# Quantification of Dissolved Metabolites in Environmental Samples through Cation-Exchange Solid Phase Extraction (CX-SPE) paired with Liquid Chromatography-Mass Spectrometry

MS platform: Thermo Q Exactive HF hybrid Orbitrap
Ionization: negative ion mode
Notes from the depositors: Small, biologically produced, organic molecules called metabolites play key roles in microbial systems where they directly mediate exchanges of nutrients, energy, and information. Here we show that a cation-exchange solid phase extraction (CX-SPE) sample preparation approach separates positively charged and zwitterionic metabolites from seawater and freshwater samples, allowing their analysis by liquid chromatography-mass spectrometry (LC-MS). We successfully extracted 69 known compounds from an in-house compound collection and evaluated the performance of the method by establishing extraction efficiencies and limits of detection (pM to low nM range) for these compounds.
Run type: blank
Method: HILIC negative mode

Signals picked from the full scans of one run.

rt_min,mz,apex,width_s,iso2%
4.30,94.040,9.1e4,5,-
4.30,165.078,9.1e4,7,-
4.30,243.100,8.7e4,20,-
4.30,146.047,8.4e4,16,-
4.30,211.074,8.3e4,11,-
4.30,227.105,7.7e4,26,-
4.30,256.029,7.4e4,20,-
4.30,93.045,7.3e4,7,-
4.30,137.046,7.1e4,19,-
4.30,230.105,7.0e4,16,-
4.30,176.083,6.9e4,24,-
4.30,201.089,6.5e4,30,-
4.30,139.051,6.5e4,16,-
4.30,191.057,6.3e4,27,-
4.30,193.073,5.9e4,17,-
4.30,112.040,5.6e4,62,-
4.30,215.105,5.6e4,18,-
4.30,218.105,5.5e4,25,-
4.30,61.004,5.4e4,20,-
4.30,421.170,4.8e4,47,-
4.30,197.083,4.8e4,35,-
4.30,178.073,4.6e4,5,-
4.30,151.051,4.5e4,14,-
4.30,215.094,4.2e4,30,-
4.32,123.067,3.0e5,5,-
4.32,177.078,2.7e5,10,-
4.32,146.072,2.5e5,7,-
4.32,198.079,2.1e5,23,-
4.32,184.062,1.5e5,21,-
4.32,200.094,1.5e5,8,-
4.32,89.014,1.5e5,15,-
4.32,160.051,1.4e5,21,-
4.32,161.046,1.3e5,19,-
4.32,146.024,1.2e5,37,-
4.32,199.074,1.1e5,16,-
4.32,117.045,1.0e5,11,-
4.32,155.036,9.2e4,8,-
4.32,142.040,9.1e4,19,-
4.32,239.106,8.1e4,26,-
4.32,229.085,6.3e4,13,-
4.32,117.019,5.8e4,19,-
4.32,176.094,5.6e4,30,-
4.32,172.051,5.4e4,13,-
4.32,170.046,5.1e4,8,-
4.32,219.089,4.5e4,8,-
4.33,269.249,4.5e4,37,-
4.35,208.935,2.0e5,117,-
4.35,200.002,1.2e5,16,-
4.35,174.954,7.4e4,45,-
4.35,61.027,6.7e4,10,-
4.35,170.082,4.3e4,37,-
4.35,393.010,4.3e4,160,-
4.38,210.932,1.0e5,91,-
4.38,212.016,5.6e4,7,-
4.38,226.010,4.6e4,47,-
4.40,133.065,7.3e4,70,-
4.40,225.077,4.9e4,51,-
4.40,379.139,4.3e4,28,-
4.41,203.489,6.5e4,20,-
4.41,108.995,5.1e4,26,-
4.43,104.024,1.1e5,7,-
4.43,110.939,4.7e4,38,-
4.44,122.035,3.0e5,5,-
4.44,73.028,2.8e5,55,-
4.44,139.998,1.4e5,9,-
4.44,135.030,9.3e4,6,-
4.44,176.057,5.3e4,30,-
4.44,205.007,4.7e4,7,-
4.44,76.003,4.1e4,11,-
4.47,188.986,6.3e4,10,-
4.49,166.014,6.2e4,25,-
4.49,254.104,4.7e4,17,-
4.54,202.073,1.2e5,6,-
4.54,74.024,1.0e5,23,-
4.55,250.037,2.0e5,90,-
4.55,173.957,1.2e5,97,-
4.55,210.041,5.7e4,15,-
4.55,227.172,4.9e4,29,-
4.57,167.053,1.5e5,27,-
4.57,326.188,4.8e4,26,-
4.57,78.973,4.3e4,26,-
4.60,207.050,4.6e4,47,-
4.61,61.001,3.2e5,4,-
4.61,286.913,9.6e4,33,-
4.61,193.494,7.7e4,16,-
4.61,233.155,6.2e4,67,-
4.61,155.946,5.0e4,85,-
4.61,269.104,4.8e4,36,-
4.61,139.975,4.5e4,9,-
4.63,91.021,1.2e5,325,-
4.63,235.098,6.7e4,18,-
4.63,199.007,4.4e4,28,-
4.65,162.030,4.2e4,45,-
4.66,261.097,1.0e5,28,-
4.71,61.116,1.6e5,34,-
4.71,194.940,5.9e4,59,-
4.72,66.009,3.2e5,4,-
4.72,124.051,2.9e5,14,-
4.72,138.067,2.9e5,6,-
4.72,122.035,2.8e5,6,-
4.72,149.046,2.2e5,6,-
4.72,134.072,1.8e5,5,-
4.72,69.008,1.4e5,4,-
4.72,109.051,1.2e5,8,-
4.72,98.035,9.0e4,11,-
4.72,189.089,5.7e4,23,-
4.72,121.059,4.5e4,12,-
4.72,158.035,4.3e4,9,-
4.74,165.078,8.8e4,10,-
4.74,151.062,7.4e4,7,-
4.74,275.093,5.0e4,84,-
4.74,94.997,4.5e4,68,-
4.76,125.899,5.7e4,22,-
4.76,99.044,4.6e4,35,-
4.77,134.072,1.2e5,3,-
4.77,61.027,5.8e4,13,-
4.77,200.058,5.5e4,27,-
4.79,188.990,1.0e5,16,-
4.79,229.993,6.4e4,25,-
4.82,215.010,4.5e4,39,-
4.83,108.056,3.5e5,4,-
4.83,138.067,3.2e5,4,-
4.83,96.056,3.2e5,4,-
4.83,175.062,2.9e5,6,-
4.83,177.078,2.9e5,4,-
4.83,65.997,2.9e5,4,-
4.83,97.040,2.7e5,4,-
4.83,162.067,2.7e5,6,-
4.83,134.072,2.6e5,3,-
4.83,173.083,2.6e5,12,-
4.83,135.067,2.5e5,6,-
4.83,108.019,2.3e5,5,-
4.83,189.078,2.2e5,19,-
4.83,146.072,2.2e5,6,-
4.83,116.025,2.2e5,12,-
4.83,123.067,1.9e5,6,-
4.83,200.094,1.8e5,12,-
4.83,187.062,1.8e5,25,-
4.83,121.040,1.7e5,4,-
4.83,160.062,1.7e5,4,-
4.83,104.024,1.5e5,8,-
4.83,96.008,1.4e5,27,-
4.83,100.039,1.3e5,86,-
4.83,164.082,1.3e5,4,-
4.83,229.001,1.2e5,24,-
4.83,135.056,1.2e5,5,-
4.83,148.062,1.1e5,12,-
4.83,135.031,1.1e5,4,-
4.83,94.040,1.0e5,5,-
4.83,84.044,1.0e5,6,-
4.83,237.090,1.0e5,19,-
4.83,188.094,9.2e4,18,-
4.83,151.062,8.9e4,6,-
4.83,117.045,8.4e4,4,-
4.83,115.051,8.2e4,5,-
4.83,117.019,8.2e4,4,-
4.83,149.083,7.7e4,5,-
4.83,95.060,7.6e4,23,-
4.83,147.031,5.9e4,20,-
4.83,179.057,5.6e4,18,-
4.83,139.062,5.4e4,17,-
4.83,197.083,5.2e4,16,-
4.83,176.094,5.2e4,11,-
4.83,199.062,4.9e4,21,-
4.83,96.045,4.9e4,12,-
4.83,187.073,4.9e4,24,-
4.83,229.084,4.8e4,15,-
4.83,226.074,4.3e4,10,-
4.83,215.105,4.2e4,14,-
4.85,210.060,2.0e5,24,-
4.85,101.060,1.7e5,55,-
4.85,355.099,1.5e5,163,-
4.85,61.002,1.0e5,9,-
4.85,288.059,7.5e4,58,-
4.85,100.003,5.8e4,19,-
4.85,170.082,4.6e4,15,-
4.87,167.053,1.4e5,10,-
4.87,269.042,5.0e4,16,-
4.87,228.205,4.2e4,7,-
4.88,116.934,2.2e5,108,-
4.88,212.132,8.1e4,34,-
4.90,61.116,1.0e5,7,-
4.90,156.989,5.2e4,9,-
4.91,61.027,6.5e4,16,-
4.91,444.200,5.8e4,17,-
4.91,258.922,5.8e4,10,-
4.91,178.054,4.5e4,18,-
4.91,116.959,4.1e4,14,-
4.93,99.019,1.4e5,7,-
4.93,139.032,4.4e4,19,-
4.93,82.960,4.2e4,11,-
4.94,199.074,7.7e4,23,-
4.94,172.122,4.8e4,23,-
4.94,132.039,4.4e4,9,-
4.96,313.932,1.4e5,18,-
4.96,212.018,7.8e4,64,-
4.96,281.249,6.1e4,45,-
4.96,147.019,5.5e4,12,-
4.96,110.939,4.5e4,10,-
4.97,122.035,3.0e5,8,-
